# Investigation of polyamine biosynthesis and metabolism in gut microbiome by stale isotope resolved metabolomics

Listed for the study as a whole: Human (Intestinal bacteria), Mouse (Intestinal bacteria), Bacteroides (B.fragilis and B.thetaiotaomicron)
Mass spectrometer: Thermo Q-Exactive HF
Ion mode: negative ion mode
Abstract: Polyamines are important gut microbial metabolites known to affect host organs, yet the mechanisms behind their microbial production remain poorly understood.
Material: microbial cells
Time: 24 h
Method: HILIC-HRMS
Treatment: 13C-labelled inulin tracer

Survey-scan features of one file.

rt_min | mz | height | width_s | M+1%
8.70 | 176.0449 | 2.6e6 | 21 | -
8.70 | 128.0328 | 1.3e6 | 2 | -
8.70 | 147.0274 | 1.1e6 | 16 | -
8.70 | 132.0277 | 7.8e5 | 29 | -
8.70 | 143.1052 | 7.8e5 | 7 | -
8.70 | 135.0378 | 7.7e5 | 12 | -
8.70 | 121.0270 | 6.8e5 | 7 | -
8.70 | 302.9580 | 6.6e5 | 21 | -
8.70 | 281.0245 | 5.9e5 | 19 | -
8.71 | 65.0124 | 2.4e6 | 7 | -
8.71 | 115.0740 | 1.4e6 | 5 | -
8.71 | 61.9944 | 1.1e6 | 2 | -
8.72 | 68.9936 | 1.3e6 | 4 | -
8.73 | 117.0169 | 6.3e5 | 2 | -
8.74 | 88.0381 | 4.0e6 | 3 | 5
8.78 | 61.9862 | 2.9e6 | 6 | -
8.78 | 101.0584 | 1.9e6 | 6 | -
8.78 | 68.9936 | 1.5e6 | 4 | -
8.78 | 117.0169 | 7.3e5 | 12 | -
8.78 | 94.9782 | 6.2e5 | 8 | -
8.80 | 91.0198 | 2.1e6 | 2 | -
8.81 | 176.0449 | 2.3e6 | 2 | -
8.82 | 88.0381 | 5.0e6 | 3 | 4
8.82 | 61.9862 | 3.0e6 | 3 | -
8.82 | 101.0584 | 2.1e6 | 7 | -
8.82 | 87.0428 | 6.9e5 | 2 | -
8.82 | 91.0481 | 5.6e5 | 12 | -
8.82 | 154.0596 | 3.5e6 | 5 | -
8.82 | 147.0273 | 1.1e6 | 2 | -
8.82 | 121.0271 | 6.8e5 | 7 | -
8.82 | 145.0594 | 5.2e5 | 3 | -
8.84 | 128.0328 | 1.3e6 | 3 | -
8.85 | 61.9862 | 3.3e6 | 2 | -
8.85 | 65.0124 | 3.0e6 | 3 | -
8.85 | 145.0593 | 7.7e5 | 2 | -
8.85 | 91.0481 | 4.7e5 | 6 | -
8.87 | 147.0274 | 8.3e5 | 3 | -
8.88 | 91.0197 | 3.4e6 | 6 | -
8.88 | 87.0428 | 5.9e5 | 8 | -
8.89 | 154.0597 | 1.8e6 | 2 | -
8.90 | 61.9862 | 2.9e6 | 3 | -
8.90 | 91.0197 | 3.7e6 | 2 | -
8.90 | 147.0274 | 8.1e5 | 2 | -
8.91 | 176.0449 | 3.2e6 | 6 | -
8.92 | 128.0328 | 1.4e6 | 2 | -
8.93 | 65.0124 | 2.5e6 | 2 | -
8.93 | 88.0381 | 2.4e6 | 3 | -
8.93 | 154.0596 | 1.9e6 | 7 | -
8.93 | 68.9936 | 1.3e6 | 3 | -
8.93 | 115.0740 | 1.5e6 | 7 | -
8.93 | 147.0273 | 7.3e5 | 2 | -
8.94 | 62.9952 | 7.7e5 | 3 | -
8.94 | 61.9862 | 2.5e6 | 2 | -
8.96 | 65.0124 | 2.7e6 | 1 | -
8.97 | 91.0197 | 5.0e6 | 11 | 2
8.97 | 61.9862 | 3.9e6 | 6 | 2
8.97 | 101.0584 | 2.8e6 | 5 | -
8.97 | 68.9936 | 2.1e6 | 7 | -
8.97 | 128.0328 | 1.9e6 | 2 | -
8.97 | 115.0740 | 1.8e6 | 10 | -
8.97 | 165.0383 | 1.5e6 | 4 | -
8.97 | 94.9782 | 1.0e6 | 3 | -
8.97 | 59.0118 | 8.7e5 | 40 | -
8.97 | 93.0322 | 8.0e5 | 8 | -
8.97 | 121.0270 | 7.5e5 | 4 | -
8.97 | 143.1052 | 7.4e5 | 8 | -
8.98 | 65.0124 | 2.4e6 | 2 | -
9.04 | 101.0584 | 1.6e6 | 2 | -
9.05 | 61.9946 | 7.6e5 | 1 | -
9.05 | 145.0593 | 8.3e6 | 7 | -
9.05 | 65.0124 | 2.3e6 | 2 | -
9.06 | 128.0328 | 3.3e6 | 4 | -
9.06 | 224.0031 | 1.6e6 | 14 | 7
9.06 | 165.0383 | 1.6e6 | 7 | -
9.06 | 154.0596 | 1.3e6 | 3 | -
9.06 | 189.1129 | 9.3e5 | 15 | 8
9.06 | 135.0378 | 8.9e5 | 16 | -
9.06 | 121.0270 | 8.2e5 | 9 | -
9.06 | 165.0168 | 5.6e5 | 14 | 8
9.06 | 187.1062 | 5.0e5 | 16 | -
9.08 | 101.0584 | 2.3e6 | 5 | -
9.08 | 68.9936 | 1.6e6 | 2 | -
9.10 | 147.0467 | 1.7e6 | 5 | -
9.10 | 154.0596 | 1.0e6 | 9 | -
9.11 | 65.0124 | 2.5e6 | 4 | -
9.11 | 68.9936 | 1.7e6 | 1 | -
9.11 | 59.0118 | 9.5e5 | 4 | -
9.14 | 145.0593 | 7.6e6 | 10 | 6
9.14 | 115.0740 | 1.6e6 | 2 | -
9.14 | 135.0378 | 8.7e5 | 3 | -
9.14 | 151.0601 | 8.4e5 | 6 | -
9.14 | 91.0197 | 4.4e6 | 9 | 3
9.14 | 65.0124 | 2.6e6 | 2 | -
9.14 | 101.0584 | 2.6e6 | 4 | -
9.14 | 68.9935 | 1.9e6 | 2 | -
9.14 | 59.0118 | 9.3e5 | 5 | -
9.14 | 87.0428 | 8.1e5 | 25 | -
9.15 | 662.0964 | 7.9e5 | 13 | -
9.15 | 672.1299 | 4.8e5 | 11 | -
9.18 | 147.0467 | 2.1e6 | 4 | -
9.18 | 135.0378 | 9.5e5 | 1 | -
9.20 | 65.0124 | 2.3e6 | 6 | -
9.20 | 121.0270 | 7.3e5 | 4 | -
9.22 | 68.9936 | 1.6e6 | 4 | -
9.22 | 135.0378 | 9.9e5 | 1 | -
9.22 | 116.0693 | 9.0e5 | 7 | -
9.24 | 174.0382 | 2.9e6 | 13 | -
9.24 | 151.0601 | 1.9e6 | 6 | -
9.24 | 128.0328 | 1.1e7 | 3 | 6
9.24 | 147.0467 | 4.0e6 | 13 | 12
9.24 | 148.0500 | 3.1e6 | 17 | -
9.24 | 150.0567 | 2.5e6 | 11 | -
9.24 | 165.0383 | 1.9e6 | 22 | -
9.24 | 135.0378 | 1.6e6 | 3 | -
9.24 | 351.0694 | 9.9e5 | 17 | 13
9.24 | 131.0437 | 7.9e5 | 15 | 14
9.24 | 256.1277 | 7.3e5 | 14 | 16
9.24 | 307.0309 | 5.3e5 | 16 | -
9.24 | 188.1015 | 4.7e5 | 13 | -
9.24 | 146.0376 | 4.7e5 | 6 | -
9.25 | 346.0526 | 1.6e6 | 17 | 14
9.26 | 91.0198 | 2.0e6 | 3 | -
9.28 | 101.0584 | 1.7e6 | 3 | -
9.28 | 68.9936 | 1.4e6 | 3 | -
9.29 | 128.0328 | 6.9e6 | 1 | -
9.31 | 135.0378 | 1.6e6 | 3 | -
9.31 | 146.0380 | 4.6e5 | 7 | 9
9.32 | 91.0197 | 4.6e6 | 9 | 3
9.32 | 101.0584 | 2.5e6 | 4 | -
9.32 | 68.9936 | 2.0e6 | 3 | -
9.32 | 115.0740 | 1.7e6 | 5 | -
9.32 | 151.0601 | 1.5e6 | 2 | -
9.32 | 116.0693 | 1.3e6 | 4 | -
9.32 | 59.0118 | 7.8e5 | 8 | -
9.32 | 93.0322 | 7.0e5 | 19 | -
9.32 | 75.0065 | 4.7e5 | 9 | -
9.34 | 128.0328 | 5.5e6 | 2 | -
9.34 | 220.0905 | 1.5e6 | 12 | 8
9.34 | 173.0538 | 5.7e5 | 14 | -
9.34 | 191.0639 | 9.7e5 | 32 | -
9.35 | 62.9952 | 8.4e5 | 1 | -
9.37 | 59.0118 | 8.0e5 | 3 | -
9.38 | 68.9936 | 1.7e6 | 5 | -
9.38 | 62.9952 | 1.0e6 | 3 | -
9.39 | 59.0118 | 6.6e5 | 2 | -
9.40 | 61.9944 | 1.4e6 | 5 | -
9.42 | 167.9944 | 1.2e6 | 2 | -
9.42 | 59.0118 | 7.5e5 | 3 | -
9.42 | 62.9952 | 6.4e5 | 1 | -
9.45 | 128.0328 | 5.5e6 | 7 | -
9.45 | 101.0584 | 2.4e6 | 3 | -
9.45 | 115.0740 | 2.1e6 | 15 | -
9.45 | 68.9936 | 1.9e6 | 5 | -
9.45 | 150.0567 | 1.5e6 | 5 | -
9.45 | 143.1052 | 7.9e5 | 52 | -
9.45 | 149.0534 | 5.4e5 | 6 | -
9.45 | 144.0099 | 4.7e5 | 10 | -
9.47 | 59.0118 | 6.9e5 | 2 | -
9.48 | 62.9952 | 6.9e5 | 3 | -
9.52 | 135.0378 | 7.3e6 | 5 | -
9.52 | 65.0124 | 2.0e6 | 2 | -
9.52 | 101.0584 | 1.7e6 | 5 | -
9.52 | 132.0552 | 8.4e5 | 6 | -
9.52 | 59.0118 | 6.6e5 | 4 | -
9.52 | 61.9944 | 1.0e6 | 2 | -
9.54 | 68.9936 | 1.5e6 | 2 | -
9.54 | 101.0584 | 1.9e6 | 3 | -
9.54 | 62.9952 | 1.2e6 | 4 | -
9.55 | 190.0605 | 1.3e7 | 12 | -
9.55 | 179.0549 | 1.2e7 | 5 | -
9.55 | 188.0538 | 5.6e6 | 11 | -
9.55 | 128.0328 | 5.4e6 | 3 | -
9.55 | 270.9862 | 4.0e6 | 16 | 7
9.55 | 147.0467 | 2.8e6 | 4 | -
9.55 | 65.0124 | 1.9e6 | 3 | -
9.55 | 165.0383 | 1.6e6 | 16 | -
9.55 | 133.0311 | 1.1e6 | 3 | -
9.55 | 121.0270 | 8.1e5 | 37 | -
9.56 | 91.0197 | 3.5e6 | 1 | 3
9.57 | 61.9862 | 2.9e6 | 3 | -
9.57 | 116.0693 | 1.9e6 | 12 | -
9.57 | 104.0329 | 1.0e6 | 5 | -
9.57 | 136.0411 | 8.9e5 | 4 | -
9.57 | 189.0572 | 8.8e5 | 13 | -
9.57 | 59.0118 | 8.0e5 | 2 | -
9.57 | 74.0225 | 5.1e5 | 4 | -
9.58 | 91.0197 | 2.4e6 | 2 | 5
9.59 | 61.9862 | 1.9e6 | 2 | -
9.60 | 149.0534 | 6.3e5 | 4 | 8
9.61 | 151.0601 | 1.3e6 | 9 | -
9.62 | 267.0090 | 5.9e5 | 29 | -
9.63 | 243.0597 | 7.2e5 | 12 | 12
9.64 | 91.0197 | 5.2e6 | 4 | -
9.64 | 65.0124 | 2.8e6 | 1 | -
9.64 | 101.0584 | 2.6e6 | 3 | -
9.64 | 150.0567 | 2.3e6 | 7 | -
9.64 | 68.9936 | 2.1e6 | 9 | -
9.64 | 116.0693 | 1.6e6 | 3 | -
9.64 | 59.0118 | 9.6e5 | 11 | 5
9.64 | 214.0460 | 5.4e5 | 12 | -
9.64 | 146.0372 | 5.4e5 | 5 | -
9.66 | 128.0328 | 7.4e6 | 9 | -
9.66 | 148.0500 | 3.3e6 | 13 | -
9.66 | 101.0584 | 2.7e6 | 2 | -
9.66 | 104.0329 | 2.6e6 | 9 | -
9.66 | 65.0124 | 2.3e6 | 3 | -
9.66 | 151.0601 | 2.0e6 | 5 | -
9.66 | 115.0740 | 1.9e6 | 4 | -
9.66 | 136.0411 | 1.7e6 | 2 | -
9.66 | 62.9952 | 1.3e6 | 7 | -
9.66 | 102.0537 | 1.3e6 | 8 | -
9.66 | 149.0534 | 1.0e6 | 7 | -
9.66 | 110.9828 | 9.9e5 | 22 | -
9.66 | 88.0381 | 9.3e5 | 13 | 8
9.66 | 173.0542 | 5.9e5 | 11 | -
9.66 | 146.0377 | 5.8e5 | 9 | -
9.71 | 61.9862 | 3.2e6 | 7 | 3
9.71 | 101.0584 | 2.7e6 | 4 | -
9.71 | 150.0567 | 2.7e6 | 5 | -
9.71 | 65.0124 | 2.6e6 | 3 | -
9.71 | 192.0310 | 2.5e6 | 11 | 9
9.71 | 68.9935 | 2.0e6 | 1 | -
9.71 | 74.0225 | 1.5e6 | 10 | -
9.71 | 110.9828 | 1.4e6 | 7 | -
9.71 | 94.9782 | 9.6e5 | 4 | -
9.72 | 128.0328 | 6.5e6 | 2 | 7
9.73 | 61.9862 | 2.2e6 | 4 | -
9.74 | 65.0124 | 1.9e6 | 1 | -
9.76 | 131.0801 | 8.4e5 | 4 | -
9.77 | 128.0328 | 4.9e6 | 3 | -
9.77 | 147.0468 | 2.2e6 | 2 | -
9.77 | 115.0740 | 1.6e6 | 5 | -
9.77 | 133.0311 | 1.8e6 | 7 | -
9.77 | 68.9936 | 1.5e6 | 4 | -
9.79 | 131.0801 | 1.1e6 | 4 | -
9.79 | 117.0169 | 9.7e5 | 9 | -
9.81 | 61.9862 | 2.7e6 | 1 | -
9.81 | 110.9828 | 8.3e5 | 5 | -
9.81 | 91.0198 | 2.6e6 | 1 | -
9.84 | 131.0801 | 1.3e6 | 3 | -
9.85 | 91.0197 | 4.3e6 | 2 | -
9.85 | 61.9862 | 3.7e6 | 12 | -
9.85 | 101.0584 | 2.5e6 | 2 | -
9.85 | 68.9935 | 1.9e6 | 7 | -
9.85 | 62.9952 | 1.3e6 | 4 | -
9.85 | 59.0118 | 9.4e5 | 6 | -
9.86 | 133.0313 | 1.0e6 | 2 | -
9.87 | 112.0380 | 9.8e5 | 5 | -
9.90 | 146.0433 | 2.2e6 | 3 | -
9.90 | 68.9936 | 1.4e6 | 2 | -
9.90 | 132.0552 | 1.4e6 | 4 | -
9.90 | 131.0801 | 1.2e6 | 3 | -
9.93 | 65.0124 | 2.8e6 | 5 | -
9.93 | 119.0236 | 4.7e5 | 4 | -
9.94 | 117.0169 | 3.7e6 | 5 | -
9.94 | 112.0380 | 3.4e6 | 2 | -
9.94 | 174.0858 | 3.2e6 | 15 | 7
9.94 | 101.0584 | 2.8e6 | 9 | -
9.94 | 68.9935 | 2.1e6 | 2 | -
9.94 | 136.0411 | 1.9e6 | 8 | -
9.94 | 59.0118 | 1.1e6 | 7 | -
9.94 | 88.0381 | 9.3e5 | 4 | -
9.94 | 84.0068 | 7.2e5 | 39 | -
9.94 | 114.0172 | 7.0e5 | 9 | -
9.94 | 91.0481 | 5.6e5 | 10 | -
9.96 | 136.0410 | 1.6e6 | 1 | -
9.97 | 133.0311 | 2.4e6 | 4 | -
9.97 | 132.0551 | 1.6e6 | 3 | -
9.98 | 61.9862 | 2.3e6 | 4 | -
9.98 | 180.0583 | 9.3e5 | 13 | -
9.98 | 115.0012 | 7.1e5 | 25 | -
9.98 | 216.1328 | 5.1e5 | 11 | -
9.99 | 130.0485 | 6.6e5 | 18 | -
10.00 | 59.0118 | 7.7e5 | 4 | -
10.00 | 119.0235 | 5.2e5 | 4 | -
10.00 | 88.0381 | 5.3e5 | 8 | -
10.01 | 114.0172 | 5.8e5 | 3 | -
10.01 | 143.1052 | 9.5e5 | 22 | -
10.03 | 61.9946 | 1.0e6 | 1 | -
10.04 | 112.0380 | 4.3e6 | 6 | -
10.04 | 117.0169 | 3.9e6 | 4 | -
10.04 | 68.9935 | 1.4e6 | 3 | -
10.04 | 60.9781 | 6.8e5 | 2 | -
10.05 | 167.9768 | 8.0e5 | 3 | -
10.08 | 165.0383 | 1.7e6 | 22 | -
10.08 | 115.0740 | 1.7e6 | 5 | -
10.08 | 61.9944 | 1.5e6 | 2 | -
10.08 | 115.0480 | 7.1e5 | 8 | -
10.08 | 302.0529 | 5.1e5 | 8 | -
10.08 | 300.0464 | 4.8e5 | 9 | -
10.08 | 112.0380 | 5.7e6 | 1 | -
10.08 | 62.9952 | 1.2e6 | 3 | -
10.08 | 94.9782 | 6.6e5 | 7 | -
10.10 | 129.0168 | 7.7e5 | 4 | -
10.10 | 112.0380 | 4.9e6 | 1 | -
10.10 | 61.9863 | 1.7e6 | 2 | -
10.12 | 117.0169 | 7.6e6 | 5 | -
10.12 | 147.0273 | 4.6e6 | 4 | -
10.12 | 91.0197 | 4.6e6 | 2 | -
10.12 | 65.0124 | 3.0e6 | 6 | -
10.12 | 68.9936 | 2.2e6 | 3 | -
10.12 | 59.0118 | 1.0e6 | 2 | -
10.12 | 73.0273 | 8.0e5 | 15 | 7
10.12 | 120.0269 | 4.7e5 | 9 | -
10.12 | 114.0446 | 4.5e5 | 4 | -
10.13 | 167.9768 | 1.4e6 | 4 | -
10.14 | 532.1295 | 5.0e5 | 9 | 20
10.14 | 384.1113 | 4.7e5 | 12 | -
10.15 | 62.9952 | 1.0e6 | 1 | -
10.16 | 147.0274 | 8.1e6 | 2 | 6
10.16 | 117.0169 | 6.4e6 | 2 | -
10.16 | 165.0383 | 1.6e6 | 2 | -
10.16 | 121.0270 | 8.2e5 | 18 | -
10.16 | 341.1058 | 4.9e6 | 9 | 15
10.18 | 91.0197 | 4.9e6 | 6 | -
10.18 | 94.9782 | 8.6e5 | 4 | -
10.18 | 167.9768 | 1.8e6 | 4 | -
10.18 | 115.0740 | 1.8e6 | 5 | -
10.18 | 68.9936 | 1.7e6 | 3 | -
10.18 | 84.0068 | 6.0e5 | 5 | -
10.22 | 147.0273 | 1.2e7 | 10 | -
10.22 | 112.0380 | 1.2e7 | 12 | 6
10.22 | 190.0153 | 1.0e7 | 19 | 6
10.22 | 117.0169 | 7.1e6 | 5 | 12
10.22 | 61.9862 | 4.0e6 | 9 | 2
10.22 | 171.0038 | 3.8e6 | 17 | -
10.22 | 101.0584 | 3.2e6 | 4 | -
10.22 | 65.0124 | 2.7e6 | 9 | 4
10.22 | 68.9936 | 2.3e6 | 2 | -
10.22 | 129.0168 | 2.1e6 | 4 | -
10.22 | 61.9943 | 2.1e6 | 2 | -
10.22 | 115.0740 | 1.9e6 | 3 | -
10.22 | 165.0383 | 1.5e6 | 8 | -
10.22 | 115.0480 | 1.4e6 | 7 | -
10.22 | 59.0118 | 1.2e6 | 5 | -
10.22 | 193.0254 | 9.5e5 | 17 | -
10.22 | 93.0322 | 9.1e5 | 12 | -
10.22 | 121.0270 | 7.9e5 | 5 | -
10.22 | 86.0224 | 7.1e5 | 6 | -
10.22 | 112.9832 | 5.6e5 | 53 | -
10.22 | 100.9832 | 4.7e5 | 2 | -
10.26 | 129.0168 | 2.0e6 | 2 | -
10.28 | 167.9768 | 1.7e6 | 1 | -
10.32 | 115.0740 | 1.8e6 | 4 | -
10.32 | 65.0124 | 2.6e6 | 2 | -
10.32 | 68.9936 | 2.1e6 | 4 | -
10.32 | 167.9768 | 1.6e6 | 3 | -
10.32 | 62.9952 | 1.5e6 | 4 | -
10.32 | 135.0378 | 6.6e5 | 4 | -
10.32 | 146.0256 | 5.9e5 | 20 | -
10.32 | 86.0224 | 5.2e5 | 5 | -
10.34 | 62.9952 | 7.0e5 | 1 | -
10.35 | 323.0256 | 2.0e6 | 12 | 11
10.35 | 115.0740 | 1.9e6 | 6 | -
10.35 | 328.0424 | 1.0e6 | 13 | -
10.35 | 229.0093 | 4.8e5 | 19 | -
10.37 | 112.0380 | 7.7e6 | 4 | -
10.37 | 65.0124 | 2.5e6 | 3 | 4
10.37 | 59.0118 | 9.8e5 | 4 | -
10.37 | 115.0480 | 8.5e5 | 3 | -
10.37 | 91.0197 | 6.1e6 | 4 | -
10.37 | 117.0169 | 4.7e6 | 4 | -
10.37 | 101.0584 | 3.1e6 | 4 | -
10.37 | 68.9936 | 2.4e6 | 3 | -
10.37 | 165.0383 | 1.8e6 | 14 | -
10.37 | 120.0100 | 1.2e6 | 6 | -
10.37 | 94.9782 | 1.2e6 | 2 | -
10.37 | 87.0428 | 9.5e5 | 57 | -
10.37 | 121.0270 | 9.4e5 | 5 | -
10.37 | 103.0013 | 6.1e5 | 9 | -
10.37 | 135.0378 | 5.8e5 | 4 | -
10.37 | 151.9820 | 5.1e5 | 12 | -
10.40 | 101.0584 | 1.8e6 | 2 | -
10.40 | 120.0100 | 1.1e6 | 7 | -
10.42 | 117.0169 | 4.7e6 | 2 | -
10.43 | 101.0584 | 2.4e6 | 3 | -
10.43 | 65.0124 | 2.3e6 | 2 | -
10.43 | 68.9936 | 1.7e6 | 2 | -
10.43 | 62.9952 | 1.1e6 | 8 | -
10.43 | 93.0322 | 7.5e5 | 8 | -
10.46 | 117.0169 | 4.1e6 | 2 | -
10.49 | 147.0274 | 1.0e7 | 10 | -
10.49 | 117.0169 | 4.9e6 | 2 | -
10.49 | 129.0168 | 3.2e6 | 7 | 5
10.49 | 143.1052 | 5.8e5 | 4 | -
10.52 | 117.0169 | 1.1e7 | 2 | 11
10.53 | 61.9862 | 3.8e6 | 11 | 2
10.53 | 101.0584 | 2.9e6 | 5 | -
10.53 | 65.0124 | 2.3e6 | 6 | -
10.53 | 68.9936 | 2.2e6 | 8 | -
10.53 | 115.0740 | 1.9e6 | 9 | -
10.53 | 73.0273 | 9.9e5 | 6 | -
10.53 | 103.0013 | 9.9e5 | 5 | 9
10.53 | 275.1224 | 9.8e5 | 12 | -
10.53 | 59.0118 | 9.7e5 | 11 | -
10.53 | 93.0322 | 9.5e5 | 3 | 8
10.53 | 87.0428 | 8.5e5 | 6 | 5
10.53 | 121.0270 | 6.5e5 | 13 | -
10.53 | 120.0269 | 6.2e5 | 3 | 14
10.54 | 117.0169 | 8.3e6 | 3 | -
